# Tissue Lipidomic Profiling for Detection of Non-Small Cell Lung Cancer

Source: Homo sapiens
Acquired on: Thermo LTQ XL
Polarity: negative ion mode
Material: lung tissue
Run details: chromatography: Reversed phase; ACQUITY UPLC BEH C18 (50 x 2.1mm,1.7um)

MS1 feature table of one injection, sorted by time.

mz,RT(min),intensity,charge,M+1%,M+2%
314.0781,14.26,4.0e5,-,-,-
241.0565,14.26,3.3e5,-,-,-
1023.6976,14.26,2.5e5,-,-,-
166.0396,14.26,2.3e5,-,-,-
827.7018,14.26,2.2e5,-,-,-
260.9834,14.26,2.2e5,-,-,-
167.0366,14.26,1.9e5,-,-,-
1034.7511,14.26,1.8e5,-,-,-
772.6618,14.26,9.7e4,-,-,-
777.6472,14.28,8.2e5,1,61,30
733.6471,14.28,7.1e5,1,64,-
409.0967,14.28,5.4e5,1,19,-
838.6948,14.28,4.6e5,1,51,-
173.9112,14.28,3.9e5,-,-,-
189.0075,14.28,3.7e5,-,-,-
112.9823,14.28,3.7e5,-,-,-
315.0756,14.28,3.2e5,-,-,-
782.6880,14.28,3.0e5,-,-,-
736.6474,14.28,2.9e5,-,-,-
683.2270,14.28,2.8e5,-,-,-
726.6626,14.28,2.2e5,-,-,-
691.6371,14.28,2.2e5,-,-,-
242.9435,14.28,1.9e5,-,-,-
158.9777,14.28,1.8e5,-,-,-
1059.7643,14.28,1.7e5,-,-,-
789.5585,14.28,1.7e5,-,-,-
707.1845,14.28,1.5e5,-,-,-
232.9882,14.28,1.3e5,-,-,-
197.0662,14.28,1.3e5,-,-,-
945.6815,14.28,1.3e5,-,-,-
157.0108,14.28,9.8e4,-,-,-
142.0400,14.28,9.6e4,-,-,-
854.6666,14.30,6.9e5,-,-,-
855.6703,14.30,6.7e5,-,-,-
960.7439,14.30,5.4e5,1,64,-
986.7588,14.30,4.5e5,1,82,-
764.5998,14.30,3.6e5,1,44,-
983.7322,14.30,3.5e5,1,81,-
724.6469,14.30,3.4e5,-,-,-
224.8032,14.30,1.8e5,-,-,-
